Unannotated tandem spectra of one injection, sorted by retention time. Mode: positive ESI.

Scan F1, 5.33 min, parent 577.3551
up to 10% at m/z 116.069	120.080	158.096	169.133	176.107	188.144	245.166	263.138	273.158	289.191	290.194	317.185	447.291	507.341	508.343.
10 to 40% at m/z 506.337.
over 40% at m/z 505.334	577.356.

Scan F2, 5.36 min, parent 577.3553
up to 10% at m/z 116.069	120.082	176.106	188.143	263.140	289.189	290.192	317.187	385.215	447.292	507.339.
10 to 40% at m/z 506.337.
over 40% at m/z 505.334	577.356.

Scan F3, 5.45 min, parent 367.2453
up to 10% at m/z 70.958	107.089	233.950.
10 to 40% at m/z 109.101	111.121	135.119	143.085	151.113	159.119	161.132	186.092	228.104	330.270	334.308	349.232	351.329	365.227.
over 40% at m/z 367.244.

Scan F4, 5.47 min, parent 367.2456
up to 10% at m/z 140.007	149.096	153.094	161.119	171.081	177.132	193.804	203.107	216.033	306.190	319.186	334.309	365.264.
10 to 40% at m/z 137.129	180.065	189.054	321.178.
over 40% at m/z 367.244.

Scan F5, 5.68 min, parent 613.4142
up to 10% at m/z 145.101	209.132	224.056	261.219	289.176	337.234	610.351	611.303	611.357.
10 to 40% at m/z 103.075	117.091	132.074	162.055	189.109	206.044	279.232	355.265.
over 40% at m/z 131.070.

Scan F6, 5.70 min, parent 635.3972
up to 10% at m/z 133.100	157.100	180.101	204.054	213.126	225.147	245.166	277.221	329.215	333.205	345.293	454.299	564.380	564.436	565.381	633.366.
10 to 40% at m/z 563.377.
over 40% at m/z 635.397.

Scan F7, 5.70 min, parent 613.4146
10 to 40% at m/z 121.103	132.074	145.104	162.053	175.145	253.122	309.256	310.263	327.270	337.250	355.263	373.276	413.266	611.316	611.365	611.488.
over 40% at m/z 103.074	131.070.

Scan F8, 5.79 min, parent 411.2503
up to 10% at m/z 121.104	131.085	133.102	135.116	145.100	159.116	161.131	184.071	211.150	269.108	295.204	307.162	355.257	378.335	395.290	395.363	396.360.
over 40% at m/z 411.249.

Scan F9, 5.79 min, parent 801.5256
up to 10% at m/z 373.273	391.287	409.253	415.271	429.260	431.277	445.223.
10 to 40% at m/z 412.254	414.268.
over 40% at m/z 411.250	413.266.

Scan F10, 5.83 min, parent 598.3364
up to 10% at m/z 146.060	147.116	191.054	199.148	213.165	245.153	247.169	273.185	319.242	337.250	357.269.
10 to 40% at m/z 163.058	209.063	356.265.
over 40% at m/z 162.055	190.050	208.061	355.262.

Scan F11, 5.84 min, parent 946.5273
10 to 40% at m/z 384.229	438.239	603.315	717.405	831.469.
over 40% at m/z 116.070	229.155	263.138	287.175	315.170	412.221	428.253	462.236	525.307	541.337	569.333	577.300	716.403.

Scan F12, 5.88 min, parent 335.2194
10 to 40% at m/z 95.098	107.085	121.102	135.047	141.068	152.072	157.050	171.112	191.074	195.098	201.052	216.188	219.869	222.123	232.175	238.111	333.166.
over 40% at m/z 335.221.

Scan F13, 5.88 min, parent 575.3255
up to 10% at m/z 91.052	116.070	132.083	159.100	300.178	320.186	347.178	412.258	413.259.
10 to 40% at m/z 124.111	158.097	172.116	206.099	229.154	272.184	299.175	319.183.
over 40% at m/z 271.181.

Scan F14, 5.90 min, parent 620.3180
up to 10% at m/z 231.046	289.943	331.952	351.957	355.263	415.972	457.981	541.007.
10 to 40% at m/z 393.968	413.265	413.980	455.986	475.993	477.988	558.017.
over 40% at m/z 230.043	540.004	620.318.

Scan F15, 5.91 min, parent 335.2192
up to 10% at m/z 152.078.
10 to 40% at m/z 105.069	109.101	123.084	143.088	147.120	151.076	157.998	159.081	163.152	175.076	181.055	187.098	187.159	251.134	289.210	299.022.
over 40% at m/z 335.219.

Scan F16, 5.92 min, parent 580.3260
up to 10% at m/z 95.085	128.049	147.062	159.118	161.133	173.130	175.056	190.049	208.061	223.148	335.219	337.251	356.263.
10 to 40% at m/z 162.053	355.262.
over 40% at m/z 146.060	174.055	192.066.

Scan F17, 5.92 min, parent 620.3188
up to 10% at m/z 291.937	333.947	335.218.
10 to 40% at m/z 289.943	331.954	351.962	393.971	413.265	413.976	415.972	455.989	475.993	541.011	558.016	620.317.
over 40% at m/z 230.042	477.988	540.005.

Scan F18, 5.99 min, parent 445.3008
up to 10% at m/z 107.086	119.088	131.084	135.079	151.075	153.103	160.120	161.133	163.152	174.129	175.115	241.198	306.278	393.275	431.260	443.275.
10 to 40% at m/z 191.106.
over 40% at m/z 445.301.

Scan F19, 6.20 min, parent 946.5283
10 to 40% at m/z 116.070	384.228	525.306	569.332	578.304	717.403	832.464.
over 40% at m/z 229.155	263.139	287.176	315.170	412.222	428.254	462.237	541.337	577.300	716.399	831.465.

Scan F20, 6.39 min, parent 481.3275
up to 10% at m/z 199.147	211.176.
10 to 40% at m/z 107.090	131.087	135.113	149.095	191.112	265.158	306.280	317.245	331.227	398.275	446.776	465.289	479.281	479.305.
over 40% at m/z 397.270	481.326.

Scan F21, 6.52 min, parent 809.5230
up to 10% at m/z 131.074	207.138	335.215	337.228	351.250	369.277	371.291	375.223	387.293	403.195	478.289	482.330	495.296	737.500	737.592	738.506	739.519.
over 40% at m/z 809.523.

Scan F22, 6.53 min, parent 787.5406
up to 10% at m/z 101.097	118.094	132.072	175.131	247.148	247.156	279.238	318.218	349.236	427.279	497.225.
10 to 40% at m/z 103.075	117.090	315.194	316.197	317.211	319.225.
over 40% at m/z 131.070.

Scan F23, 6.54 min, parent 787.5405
up to 10% at m/z 103.074	132.075	175.131	189.115	277.220	309.257	315.193	381.247	420.292	424.771	427.282	428.284	454.227	495.349	785.486.
10 to 40% at m/z 319.226	383.222.
over 40% at m/z 131.070.

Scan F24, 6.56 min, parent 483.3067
up to 10% at m/z 98.984	107.088	149.038	149.093	171.115	175.113	201.165	213.099	251.086	257.184	305.214	320.156	333.239	397.265	427.284.
10 to 40% at m/z 135.116.
over 40% at m/z 481.327	483.305.

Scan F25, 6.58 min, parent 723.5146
up to 10% at m/z 273.151	302.215	315.195	316.200	317.208	321.230	353.207	371.294	425.267	426.264	430.302	635.418.
10 to 40% at m/z 301.215	320.228	428.285	429.292.
over 40% at m/z 319.224	427.281.

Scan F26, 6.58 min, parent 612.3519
up to 10% at m/z 86.094	115.074	144.040	146.062	163.109	209.068	302.218	317.211	337.252	525.346.
10 to 40% at m/z 162.055	190.050	208.060	301.213	315.195	320.224	369.278.
over 40% at m/z 319.224.

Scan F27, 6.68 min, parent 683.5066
up to 10% at m/z 149.131	261.231	275.196	335.169	337.229	347.234	353.176	369.172	372.291	385.154	425.265	427.283	428.285	567.320	680.410	680.465	681.439.
over 40% at m/z 683.506.

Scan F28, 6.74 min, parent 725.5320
up to 10% at m/z 107.086	317.248	321.240	337.237	426.275	430.287	445.293	446.289	455.264	722.414	723.416.
10 to 40% at m/z 318.211	319.218	425.266	429.287.
over 40% at m/z 317.209	427.282	428.284.

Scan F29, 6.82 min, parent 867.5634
up to 10% at m/z 107.090	174.062	304.270	346.183	369.197	370.283	428.287	459.257	461.241	464.710	465.295	466.302	571.320	575.332	793.409	795.552	796.556.
over 40% at m/z 867.563.

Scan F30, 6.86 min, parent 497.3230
up to 10% at m/z 109.102	136.063	151.080	151.116	151.871	163.119	175.107	275.205	327.197	345.237	347.253	352.197	354.080	450.447	457.330	476.313	495.305.
over 40% at m/z 497.323.

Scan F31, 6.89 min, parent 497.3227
up to 10% at m/z 93.068	107.082	124.044	131.072	147.144	161.066	163.153	189.136	204.048	279.240	287.136	311.189	375.226	390.213	479.309	495.305	495.435.
over 40% at m/z 497.322.

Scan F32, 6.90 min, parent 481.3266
up to 10% at m/z 93.070	95.085	121.099	123.123	134.103	137.104	150.097	153.057	159.115	165.091	203.140	239.182	245.190	288.139	317.233	397.263	398.273.
over 40% at m/z 481.329.

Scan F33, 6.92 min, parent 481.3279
up to 10% at m/z 95.086	149.102	152.060	201.131	224.089	258.230	261.114	281.180	285.214	463.319.
10 to 40% at m/z 121.100	163.112	163.147	165.093	193.105	305.217	479.316.
over 40% at m/z 481.327.

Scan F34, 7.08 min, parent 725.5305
up to 10% at m/z 135.117	187.154	203.112	235.166	280.237	317.168	318.210	321.234	447.300	723.443	723.956.
10 to 40% at m/z 317.207	320.228	428.283	429.295	430.298.
over 40% at m/z 319.224	427.282.

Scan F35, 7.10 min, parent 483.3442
up to 10% at m/z 93.068	95.086	101.023	117.059	123.044	125.064	169.096	171.116	238.135	261.220	283.247	285.168	389.209	421.348	429.294	447.257.
10 to 40% at m/z 481.325.
over 40% at m/z 483.344.

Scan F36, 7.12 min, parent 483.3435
up to 10% at m/z 80.946	117.057	163.076	212.135	263.199	280.730	289.143	309.179	331.170	349.178	398.318	411.305	429.289	439.323	463.335	481.376.
10 to 40% at m/z 481.328.
over 40% at m/z 483.344.

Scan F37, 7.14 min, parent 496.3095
10 to 40% at m/z 95.087	96.088	124.038	152.060	155.012	165.088	183.115	213.098	258.109	332.180	355.193	411.220	422.835	447.257	467.301	477.327	493.293.
over 40% at m/z 496.310.

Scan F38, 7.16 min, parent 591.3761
up to 10% at m/z 95.085	131.069	133.086	162.058	189.167	241.209	261.223	293.209	294.208	301.158	345.219	355.264	556.871	589.409.
10 to 40% at m/z 555.864	556.362.
over 40% at m/z 555.360	591.371.

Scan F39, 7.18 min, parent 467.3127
up to 10% at m/z 133.095	149.097	150.098	151.077	152.085	185.101	187.146	271.193	301.164	318.250	339.220	340.218	357.230	429.298	464.302	465.299.
10 to 40% at m/z 317.244.
over 40% at m/z 467.313.

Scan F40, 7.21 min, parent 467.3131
up to 10% at m/z 99.081	111.036	125.098	133.097	149.098	152.080	153.121	159.118	164.934	197.081	243.216	265.925	317.321	318.245	465.304.
10 to 40% at m/z 317.243	429.297.
over 40% at m/z 467.312.

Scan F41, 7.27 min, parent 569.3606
up to 10% at m/z 87.042	105.067	108.086	117.091	129.071	147.117	164.919	235.183	255.160	272.038	301.138	343.174	357.244	424.254	477.268	540.858.
10 to 40% at m/z 533.845.
over 40% at m/z 569.357.

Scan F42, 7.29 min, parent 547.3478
up to 10% at m/z 79.068	81.073	116.072	117.088	119.092	121.066	203.087	273.102	317.153	345.237	375.750	394.392	433.239	491.275	518.339	518.839	545.352.
over 40% at m/z 547.345.

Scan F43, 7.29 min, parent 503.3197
up to 10% at m/z 161.122	179.115	454.358.
10 to 40% at m/z 125.091	165.090	177.134	184.136	191.106	241.036	265.106	269.118	336.195	354.218	467.814	468.309	501.319.
over 40% at m/z 467.304	503.317.

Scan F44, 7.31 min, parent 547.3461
up to 10% at m/z 97.069	108.082	153.072	161.071	161.078	177.171	202.091	215.169	263.175	367.199	486.735	491.335	544.393.
10 to 40% at m/z 103.037	117.094	377.249	545.354.
over 40% at m/z 547.345.

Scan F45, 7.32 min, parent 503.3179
10 to 40% at m/z 87.043	117.059	117.090	157.135	161.132	205.155	233.182	237.065	240.145	267.183	273.174	361.174	391.161	465.301	467.807	501.359.
over 40% at m/z 501.320	503.315.

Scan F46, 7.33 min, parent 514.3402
over 40% at m/z 93.085	96.070	111.045	118.094	133.099	145.101	161.099	201.120	222.079	234.109	323.244	346.690	370.241	389.218	447.299	503.285	505.290	512.316.

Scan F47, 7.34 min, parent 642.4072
up to 10% at m/z 103.074	170.127	328.239	343.224	345.244	365.184	415.181	577.334	607.398.
10 to 40% at m/z 117.091	131.072	346.272	347.278	606.397	606.899	639.409.
over 40% at m/z 321.238	642.405.

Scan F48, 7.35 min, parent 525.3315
up to 10% at m/z 102.067	109.100	146.063	175.134	185.106	217.101	232.090	244.086	293.230	325.271	383.178	415.707	481.361	496.840	497.695	506.291.
10 to 40% at m/z 482.366.
over 40% at m/z 525.331.

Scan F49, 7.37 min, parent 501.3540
up to 10% at m/z 84.910	143.092	149.104	164.055	199.146	201.114	295.194	331.007	340.965	355.207	467.303	498.323	499.296	499.340	499.371.
10 to 40% at m/z 157.122	251.083.
over 40% at m/z 501.353.

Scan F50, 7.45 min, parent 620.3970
10 to 40% at m/z 269.937	322.274	329.957	331.952	351.960	393.971	413.978	415.973	455.986	457.987	475.993	541.006	559.023.
over 40% at m/z 321.239	477.989	540.007	558.016	620.391.

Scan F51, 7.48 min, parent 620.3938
up to 10% at m/z 125.990	204.976	322.244	351.959	353.959	541.005.
10 to 40% at m/z 289.943	321.238	331.952	393.968	413.976	415.972	455.987	475.992	558.016.
over 40% at m/z 477.990	540.006	620.390.

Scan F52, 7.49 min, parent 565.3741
10 to 40% at m/z 85.062	101.077	103.038	131.071	141.104	318.150	331.206	376.199	489.260	550.329	563.364.
over 40% at m/z 117.091	259.113	317.157	375.198	433.241	491.284	549.325.

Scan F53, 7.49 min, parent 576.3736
10 to 40% at m/z 87.046	105.069	157.123	175.136	233.177	313.215	375.200	389.252	433.236	488.335	505.325	540.862	548.857.
over 40% at m/z 99.080	115.079	117.091	547.367	547.867.

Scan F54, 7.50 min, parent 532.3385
up to 10% at m/z 87.049	106.048	108.088	112.047	114.918	131.071	219.173	272.032	283.277	301.116	302.030	313.201	389.257	514.303.
10 to 40% at m/z 496.832	497.833.
over 40% at m/z 496.326	532.337.

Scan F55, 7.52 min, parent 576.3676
up to 10% at m/z 108.088	147.115	157.120	185.102	255.160	263.177	291.222	301.140	313.197	317.150	375.193	433.241	487.331	491.282	547.361	547.860	549.332.
over 40% at m/z 576.366.

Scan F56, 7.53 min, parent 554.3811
over 40% at m/z 82.064	87.044	99.081	101.075	103.040	115.076	144.138	145.104	157.124	175.135	177.110	178.029	198.078	396.863	418.859	445.252	518.340	525.848.

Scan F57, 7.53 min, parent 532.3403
10 to 40% at m/z 99.081	115.075	117.089	131.069	153.156	156.092	175.124	203.110	212.070	233.185	302.151	313.177	467.323	497.322	498.334.
over 40% at m/z 496.326	496.830	532.341.

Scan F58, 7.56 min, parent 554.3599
up to 10% at m/z 82.947	95.083	99.084	117.068	117.096	141.123	167.078	217.162	332.180	389.231	447.258	505.303	518.341	522.045	525.853	526.851.
10 to 40% at m/z 525.352.
over 40% at m/z 554.352.

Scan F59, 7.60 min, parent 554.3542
up to 10% at m/z 79.066	105.970	117.090	164.075	190.895	223.126	259.087	265.005	389.256	495.354	505.308	518.291	518.359	525.348	525.855	526.350	545.358.
over 40% at m/z 554.352.

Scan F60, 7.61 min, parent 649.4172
10 to 40% at m/z 103.076	117.089	131.071	193.115	262.104	321.237	330.219	337.100	389.255	427.820	589.385	613.905	613.919	613.941	620.433	647.440.
over 40% at m/z 613.397	649.411.

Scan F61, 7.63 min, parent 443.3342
up to 10% at m/z 95.086	101.059	138.092	143.082	148.120	149.096	159.112	164.116	187.110	187.145	201.170	272.212	301.141	395.155	427.362.
10 to 40% at m/z 145.100	147.119.
over 40% at m/z 443.333.

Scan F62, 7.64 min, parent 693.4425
up to 10% at m/z 87.046	91.054	103.045	108.088	115.075	164.922	217.104	249.106	311.259	313.142	447.288	535.333	657.931	664.943	665.427	691.479.
10 to 40% at m/z 117.092.
over 40% at m/z 693.438.

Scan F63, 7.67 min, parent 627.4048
up to 10% at m/z 103.038	103.074	108.082	115.075	117.093	301.139	302.147	335.190	348.289	389.254	477.262	487.327	591.394	592.125	598.893	624.033	625.418.
over 40% at m/z 627.398.

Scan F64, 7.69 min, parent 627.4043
up to 10% at m/z 79.063	87.049	99.079	101.057	115.076	117.090	175.135	234.179	313.197	331.212	361.183	389.248	535.303	623.027	624.036	624.366.
10 to 40% at m/z 598.393.
over 40% at m/z 627.401.

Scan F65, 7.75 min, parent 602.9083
10 to 40% at m/z 103.035	135.121	153.092	207.124	233.177	277.181	317.154	371.252	389.245	542.680	547.357.
over 40% at m/z 99.080	214.051	323.231	335.194	491.281	549.322	576.389.

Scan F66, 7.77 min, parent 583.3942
10 to 40% at m/z 175.078	203.115	210.032	282.188	447.249	506.278.
over 40% at m/z 99.081	108.083	117.089	146.057	174.053	301.142	347.197	554.357	554.875	555.359	555.886	581.352.

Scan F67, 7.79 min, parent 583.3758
up to 10% at m/z 97.069	99.081	115.077	146.059	174.054	175.135	186.122	192.075	331.173	389.254	447.257	465.173	505.300	554.367	554.878	555.374	561.207.
over 40% at m/z 583.374.

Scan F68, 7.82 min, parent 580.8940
over 40% at m/z 98.863	173.101	175.111	233.176	255.159	302.144	313.160	313.198	329.196	331.204	371.215	389.215	447.301	505.283	554.365	562.366	563.342	579.357.

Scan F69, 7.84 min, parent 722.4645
up to 10% at m/z 101.097	103.039	108.084	175.133	180.088	191.093	255.150	309.299	313.198	373.229	377.181	576.412	609.349	693.458	693.935	697.429.
10 to 40% at m/z 117.091.
over 40% at m/z 722.458.

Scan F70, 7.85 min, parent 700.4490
up to 10% at m/z 103.039	117.091	175.135	215.140	233.176	255.155	291.223	317.823	327.223	328.222	374.240	389.248	391.209	507.277	640.756	671.451	671.929.
over 40% at m/z 700.447.

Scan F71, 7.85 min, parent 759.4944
up to 10% at m/z 150.074	166.089	233.175	351.249	415.245	583.315	670.953	683.405	709.454	757.975.
10 to 40% at m/z 115.073	133.089	136.062	175.135	373.232	670.447	717.456.
over 40% at m/z 759.493.

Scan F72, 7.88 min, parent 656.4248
up to 10% at m/z 87.042	99.084	103.039	115.075	117.091	175.133	233.175	255.159	327.222	361.179	389.261	535.306	596.721	620.409	620.910	627.916	628.414.
over 40% at m/z 656.421.

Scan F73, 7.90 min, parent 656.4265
up to 10% at m/z 103.040	108.085	117.089	157.121	175.130	186.124	233.171	255.158	327.223	351.248	371.253	389.252	419.226	593.342	620.423	627.409	627.919.
over 40% at m/z 656.421.

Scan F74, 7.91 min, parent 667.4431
10 to 40% at m/z 175.130	351.252	355.185	447.294	464.253	522.292	580.343	638.373	664.905.
over 40% at m/z 103.038	117.091	305.252	347.166	405.216	406.213	521.293	579.341	637.380.

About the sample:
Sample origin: Mus musculus
Acquired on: maXis
Study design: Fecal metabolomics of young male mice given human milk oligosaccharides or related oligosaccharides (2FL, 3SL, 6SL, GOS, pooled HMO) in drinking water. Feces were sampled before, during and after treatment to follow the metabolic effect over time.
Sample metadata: time: day of treatment: d5; material: feces; method: C18 reverse phase, positive ESI LC-MS/MS; treatment: drinking water only (control); treatment stage: Treatment
